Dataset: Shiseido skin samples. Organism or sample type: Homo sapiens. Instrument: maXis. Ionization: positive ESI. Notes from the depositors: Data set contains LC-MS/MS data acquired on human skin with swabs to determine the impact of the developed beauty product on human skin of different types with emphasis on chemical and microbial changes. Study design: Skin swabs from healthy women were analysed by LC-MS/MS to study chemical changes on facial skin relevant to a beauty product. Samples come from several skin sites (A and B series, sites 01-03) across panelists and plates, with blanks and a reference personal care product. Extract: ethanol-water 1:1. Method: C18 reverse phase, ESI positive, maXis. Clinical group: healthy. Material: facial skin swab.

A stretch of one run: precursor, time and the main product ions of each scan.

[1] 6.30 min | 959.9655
303.0746=17
374.1926=19
457.1541=20
461.2937=18
485.3081=19
530.3151=23
690.5247=17
718.0425=26
957.6256=19
959.9687=100

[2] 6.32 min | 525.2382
227.2000=100
287.1924=7
331.2133=8
349.2278=7
401.2563=8
419.2651=9
445.2801=20
509.3723=23
510.3668=9
525.2422=96

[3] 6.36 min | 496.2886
145.1008=16
171.1368=89
177.1081=24
300.1618=15
322.2125=15
397.9848=17
398.8453=16
493.7844=33
494.2800=18
496.2920=100

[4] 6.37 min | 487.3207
127.1101=69
171.1384=75
209.1173=33
396.8404=31
407.3368=47
426.4218=36
471.8120=33
478.2632=43
485.3128=32
487.3280=100

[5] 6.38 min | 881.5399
390.2542=2
391.2215=2
558.7186=2
569.2861=2
588.4304=2
693.4013=2
737.4370=4
861.0401=2
878.6436=2
881.5447=100

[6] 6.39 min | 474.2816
136.0093=14
171.1364=53
196.9151=15
323.3862=14
330.3796=15
339.2303=16
414.8674=16
471.7661=25
472.2758=20
474.2805=100

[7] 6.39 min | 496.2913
171.1353=30
243.1552=14
256.1266=11
389.8578=11
390.3477=12
442.8108=11
448.2487=12
493.7887=34
494.2826=19
496.2960=100

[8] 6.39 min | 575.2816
133.0889=19
145.0764=9
172.1456=11
244.1828=10
284.1980=12
413.8284=11
422.3482=10
568.9778=11
573.4014=14
575.2825=100

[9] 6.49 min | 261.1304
134.0478=2
136.0835=6
184.0977=5
202.9022=7
213.0838=5
216.9214=9
233.9067=7
245.1951=5
261.1319=100

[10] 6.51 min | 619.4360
110.1089=2
226.0451=2
278.1125=2
353.2585=2
363.2958=2
406.3313=2
582.2713=2
612.9103=2
617.3903=7
619.4380=100

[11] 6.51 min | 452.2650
133.0868=100
171.1381=63
172.1386=38
207.0577=42
379.2456=45
396.7036=40
428.2790=48
433.1946=81
449.7581=94
452.2675=73

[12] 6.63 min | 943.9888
311.2996=6
391.1524=10
420.7908=7
573.2803=6
776.3913=6
934.5414=6
939.5630=7
940.5864=24
941.6249=17
943.9879=100

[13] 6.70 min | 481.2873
127.1118=9
171.1378=22
283.1700=14
333.1234=6
465.3747=32
466.3888=18
478.2781=31
478.7836=27
479.2813=7
481.2870=100

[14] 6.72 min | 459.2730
171.1399=32
172.1415=11
251.0833=7
340.7022=7
441.5263=9
456.2563=10
456.7637=50
457.2736=35
457.3155=10
459.2760=100

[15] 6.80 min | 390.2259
171.1383=21
172.1422=5
207.0582=5
274.1451=6
318.1640=6
318.6712=4
327.1759=5
327.6716=6
333.1171=5
390.2247=100

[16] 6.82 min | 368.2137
106.0862=12
171.1383=37
189.0420=9
233.1046=5
263.0791=14
296.1573=6
305.1568=8
307.1040=12
351.1347=6
368.2130=100

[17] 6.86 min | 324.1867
171.1390=25
198.0810=4
207.0535=6
219.0542=10
233.0757=5
245.0737=5
261.1337=9
263.0792=20
307.1060=26
324.1879=100

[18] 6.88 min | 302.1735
145.0160=15
171.1352=19
175.0619=8
176.0731=10
189.9842=8
219.0542=14
220.0580=9
239.1239=20
263.0816=52
302.1740=100

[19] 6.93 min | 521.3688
99.1156=4
171.1371=100
172.1442=12
199.1718=5
498.4949=8
507.5043=26
508.0046=7

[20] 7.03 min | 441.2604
109.1049=22
181.0411=17
199.1736=28
210.8896=19
263.0815=19
269.1314=17
270.1356=27
355.1928=17
439.3285=20
441.2575=100

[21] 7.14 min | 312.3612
76.0746=2
103.0726=1
147.1011=1
229.8755=2
266.2086=1
283.2682=1
293.2078=1
295.2661=1
296.2887=1
312.3627=100

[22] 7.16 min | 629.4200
133.0863=3
177.1102=2
197.0738=2
214.0561=2
311.2947=2
312.3042=2
415.2584=6
416.2516=2
627.3809=2
629.4227=100

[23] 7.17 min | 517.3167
171.1363=14
199.1678=32
281.2464=8
435.3682=10
507.4838=12
514.3144=29
514.8171=23
515.2653=25
515.3561=17
517.3168=100

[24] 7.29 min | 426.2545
171.1373=18
199.1685=19
200.1703=7
207.0554=7
219.0515=8
233.0666=6
233.1002=6
255.1158=7
263.0814=8
426.2559=100

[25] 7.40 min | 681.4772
171.1387=100
172.1410=6
199.1684=88
200.1703=7
615.4100=5
681.4792=13

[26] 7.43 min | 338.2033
93.0732=35
157.9767=52
171.1380=78
198.0895=61
263.0755=63
263.1280=56
267.0785=53
307.1107=100
308.1080=42
338.2047=81

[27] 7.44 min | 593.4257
171.1375=100
172.1420=11
199.1688=82
200.1725=11

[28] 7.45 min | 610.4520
133.0859=9
171.1381=100
172.1393=12
199.1671=75
200.1733=15
283.2627=4
311.2880=9
593.4243=18
594.4250=6
610.4533=35

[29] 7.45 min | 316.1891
163.0238=16
175.0226=20
176.0641=46
199.1811=25
208.0083=19
253.1375=20
307.1065=13
308.1203=36
314.2146=15
316.1902=100

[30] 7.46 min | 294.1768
154.0556=100
193.0362=27
199.1710=23
211.0498=19
217.1111=45
226.9487=15
260.9109=26
263.0783=29
277.8703=20
294.1772=76

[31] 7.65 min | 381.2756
227.1467=12
295.1898=8
337.2139=17
352.2255=4
379.3123=10
381.2736=100

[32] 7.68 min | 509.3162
133.0867=16
155.1413=23
199.1675=31
298.2986=16
328.2508=13
470.2889=13
472.2943=17
506.3059=41
506.8040=26
509.3124=100

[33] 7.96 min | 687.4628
284.8177=18
311.2869=17
376.2680=12
413.2064=11
650.3802=11
657.4201=100
658.4248=13
658.8029=12
667.5486=12
685.4459=18

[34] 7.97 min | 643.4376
311.3116=11
366.8009=12
391.2995=14
514.2720=12
528.1849=15
541.3621=14
571.4041=19
613.3908=27
641.4223=11
643.4396=100

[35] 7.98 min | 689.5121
157.0816=9
176.1365=9
184.8884=9
323.1743=9
485.2762=9
487.3172=8
502.2307=11
654.4202=10
657.4391=19
687.5026=100

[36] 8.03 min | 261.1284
260.1419=5
260.2000=4
261.1308=100
261.1606=11
261.3274=1

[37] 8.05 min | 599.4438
85.0287=12
171.1347=11
199.1943=10
204.0659=11
251.0425=10
314.7469=11
344.2711=12
493.8041=13
519.3304=11
599.4521=100

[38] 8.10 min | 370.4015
91.0559=4
115.9635=5
182.9000=5
258.0714=3
325.3270=5
335.1005=4
351.7919=4
359.7177=7
368.4183=3
370.4040=100

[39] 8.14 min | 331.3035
139.1338=19
162.9081=28
200.8577=18
233.1545=21
247.1993=24
273.2208=17
313.2991=19
329.1880=22
329.2893=23
331.3037=100

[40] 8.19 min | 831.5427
257.0999=8
261.1790=7
347.9260=8
358.1875=9
463.2675=8
523.2721=7
794.7542=7
799.6086=7
829.5458=11
831.5417=100

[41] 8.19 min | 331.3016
84.0877=17
97.1009=17
162.9079=11
163.9049=20
313.2699=13
313.2989=16
314.2876=28
315.1749=10
329.1925=14
331.3035=100

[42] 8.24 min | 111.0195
90.5073=49
98.0073=49
99.5150=100
108.5176=41

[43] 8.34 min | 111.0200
99.5110=100

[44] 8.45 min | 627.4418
161.1232=10
326.7957=8
483.3837=9
529.3665=18
574.6653=8
582.9026=11
624.4119=11
625.3948=11
625.8997=10
627.4404=100

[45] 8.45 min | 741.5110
140.0663=4
151.1140=4
171.1325=4
239.1648=3
265.2554=4
420.7868=3
450.7249=3
597.3836=4
726.3106=3
741.5097=100

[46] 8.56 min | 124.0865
123.0912=11
124.0329=1
124.0866=100

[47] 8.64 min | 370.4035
184.8896=12
193.8878=1
256.2710=6
258.2218=6
279.1066=9
303.9459=3
342.7849=4
368.4267=11
368.7753=3
370.4058=100

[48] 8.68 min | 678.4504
133.0875=4
178.1165=5
183.2064=3
527.3024=4
599.4256=3
667.4685=4
675.4684=3
675.9792=8
676.4836=12
678.4547=100

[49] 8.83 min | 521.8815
183.9644=44
189.1399=53
190.8949=61
191.8986=44
206.9191=76
245.1525=76
291.8185=65
311.2043=62
373.2123=100
496.3963=45

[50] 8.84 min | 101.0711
101.0709=100

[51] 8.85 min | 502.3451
162.0166=17
244.8500=20
299.8670=18
351.1964=53
353.0736=13
372.8929=20
459.1812=13
499.2665=13
500.2826=19
502.3448=100

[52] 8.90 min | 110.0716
110.0733=100

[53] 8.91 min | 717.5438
99.0834=2
145.0933=1
463.7563=1
598.4571=1
688.8286=1
701.3560=1
710.1038=1
715.5347=2
715.6035=1
717.5499=100

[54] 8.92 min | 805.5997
281.2029=5
285.2445=6
414.4332=5
587.5515=5
637.5043=7
801.5715=50
801.6422=8
802.5718=99
803.5713=43
805.5999=100

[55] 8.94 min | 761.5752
101.0710=40
184.0684=9
215.1412=12
387.8350=11
400.9790=10
603.3538=9
757.5505=31
758.5481=100
759.5463=28
761.5707=77

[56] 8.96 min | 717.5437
216.9243=19
267.1493=12
382.7424=14
407.3166=12
565.3318=13
714.5062=21
715.5051=14
715.5619=15
715.6013=29
717.5506=100

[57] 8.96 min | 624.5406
131.0798=9
133.0848=12
133.1046=9
177.1167=21
327.1989=29
403.3271=8
607.5197=34
608.5039=10
622.0327=18
624.5421=100

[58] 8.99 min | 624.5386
133.0868=18
177.1158=18
221.1426=19
308.2221=23
327.1965=22
558.0117=18
607.5142=46
608.5125=30
622.0135=25
624.5372=100

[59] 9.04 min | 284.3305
80.9477=37
82.9424=21
118.0728=30
185.1345=34
193.1559=26
227.1336=22
261.8934=39
261.9410=24
279.9086=31
284.3305=100

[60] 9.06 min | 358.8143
190.9040=100
192.0775=41
208.9099=32
244.1216=15
295.2280=25
298.1170=28
343.1526=31
356.9804=37
357.1847=23
357.2763=31

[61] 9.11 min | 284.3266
89.0574=14
109.1011=15
201.1452=15
215.8858=11
229.1275=12
254.9095=17
267.2673=13
279.8997=8
280.9114=9
284.3303=100

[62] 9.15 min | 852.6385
171.1373=33
173.1528=9
175.1347=10
199.1694=100
200.1731=9
259.1089=9
283.2585=25
685.4532=16
772.0576=8
852.6360=92

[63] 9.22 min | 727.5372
190.9001=4
293.1004=5
435.3424=5
554.3527=6
571.3818=4
579.3553=4
590.9287=5
685.4296=5
723.6066=4
727.5281=100

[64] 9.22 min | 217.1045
90.9771=19
217.1047=100

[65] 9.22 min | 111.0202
92.9549=100

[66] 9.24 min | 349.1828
217.2119=10
292.0130=2
330.9330=4
347.0231=5
347.2860=7
349.1829=100

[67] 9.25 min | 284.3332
80.9588=8
170.0702=6
177.1128=14
213.8958=8
233.9014=7
261.8990=19
279.9068=18
284.3297=100

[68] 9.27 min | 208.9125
120.9498=9
190.9011=100
201.1821=16

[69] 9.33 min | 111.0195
106.9525=100

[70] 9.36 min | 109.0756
108.0469=20
109.0379=4
109.0772=100
109.5214=22

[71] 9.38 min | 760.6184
115.0725=22
133.1044=22
161.1312=24
233.1762=34
402.3453=57
444.3414=25
470.3968=23
727.5164=24
757.5212=18
760.6237=100

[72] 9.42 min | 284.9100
80.9494=100
116.9729=30
165.0642=48
189.1359=47
227.0290=81
251.9086=33
260.8821=29
261.8927=97
263.8914=22
279.8945=26

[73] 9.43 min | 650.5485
99.0830=4
149.1282=3
175.1431=5
185.1347=4
198.1553=3
335.2787=4
402.3372=21
404.3378=4
432.3548=5
650.5512=100

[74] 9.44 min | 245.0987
100.0911=3
107.9665=11
115.1147=23
124.0828=17
135.9684=9
170.0775=14
184.9247=9
186.0990=11
245.0976=100

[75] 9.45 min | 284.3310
132.9861=18
174.8618=11
202.8676=10
216.8865=10
231.8636=13
233.9033=16
240.9162=17
243.1314=16
261.9060=15
284.3317=100

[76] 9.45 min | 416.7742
82.9441=63
179.0777=53
188.9083=70
330.2071=66
359.2509=43
369.2710=46
371.3099=73
414.2275=47
414.3798=65
415.2215=100

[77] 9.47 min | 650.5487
93.0574=2
104.0714=4
232.2106=2
266.2118=2
334.2703=7
336.2902=3
354.8354=2
402.3358=9
404.3401=2
650.5505=100

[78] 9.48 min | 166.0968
124.0841=33
166.0986=100

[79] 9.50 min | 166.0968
124.0890=76
166.1002=100

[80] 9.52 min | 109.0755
108.0827=40
109.0775=100

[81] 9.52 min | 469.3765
80.9496=16
125.9725=23
214.9513=10
229.0796=12
240.2354=24
286.1691=11
287.1765=41
336.1519=12
423.7038=14
469.3794=100

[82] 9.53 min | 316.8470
122.0566=53
158.9619=100
171.0623=50
230.1084=52
231.1545=32
245.1528=44
297.1824=37
315.1819=95
315.2412=56

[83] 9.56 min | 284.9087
176.9715=33
202.8668=60
212.8754=49
216.9215=100
230.8757=48
238.8740=17
251.9138=53
256.8880=51
279.8994=100
280.9225=65

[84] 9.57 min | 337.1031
134.9731=8
179.0719=8
217.0434=13
246.1359=9
277.1360=10
296.9840=14
320.3057=12
322.2287=9
335.1905=8
337.1024=100

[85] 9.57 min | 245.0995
107.9681=30
124.0854=42
176.9707=15
197.9944=26
204.9900=17
245.0977=100

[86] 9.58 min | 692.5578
90.9771=26
158.9643=27
190.9026=27
372.2354=30
414.3049=27
527.3632=27
553.3967=28
634.4084=32
689.5938=40
692.5600=100

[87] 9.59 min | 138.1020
137.1081=15
138.1011=100

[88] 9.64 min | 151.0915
82.9478=100
95.0589=61

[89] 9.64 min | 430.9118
80.9482=45
158.9636=37
198.9982=37
226.9496=100
233.1230=42
294.9334=59
405.2422=32
429.0021=52
429.2894=72
429.3225=32

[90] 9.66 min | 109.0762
108.5172=14
109.0766=100

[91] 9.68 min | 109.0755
108.0764=10
109.0750=100
109.2030=7
109.2398=3
109.2867=6
109.5133=19

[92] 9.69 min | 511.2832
142.9402=100
271.2800=13
282.2742=34
283.8824=13
300.1530=14
326.8066=14
345.1498=13
463.7570=17
509.5043=28
511.2774=50

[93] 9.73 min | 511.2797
90.9787=9
125.0310=8
140.9718=7
142.9379=100
143.9433=7
216.9275=9
299.3043=6
406.9658=6
488.9713=8
509.4982=14

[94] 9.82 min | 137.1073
136.0993=19
137.1082=100

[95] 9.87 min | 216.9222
90.9764=100

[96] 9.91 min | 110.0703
109.0775=27
110.0701=100
110.1175=9
110.1346=5

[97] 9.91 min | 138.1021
137.0711=20
137.1060=36
138.0320=3
138.1011=100

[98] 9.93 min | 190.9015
148.0850=42
149.9267=36
149.9557=100
165.1144=94

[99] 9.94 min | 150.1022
95.0612=23
109.0956=9
133.0776=30
150.0991=100

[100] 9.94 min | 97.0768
96.0666=17
97.0759=100

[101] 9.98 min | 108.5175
79.0178=38
88.0244=58
96.0126=31
97.0089=88
97.0285=33
98.0122=100
98.9611=39
100.0148=38
101.0106=30
107.0129=35

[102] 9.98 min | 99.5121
79.0158=9
81.9363=10
82.0155=14
87.0083=12
88.0056=38
88.0230=78
89.0006=15
91.0260=18
97.0103=100
97.0292=50

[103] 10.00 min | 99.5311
78.9964=5
79.0200=23
80.8689=6
83.0001=8
87.0035=25
88.0010=13
88.0234=100
96.0074=8
97.0083=13
97.0275=55
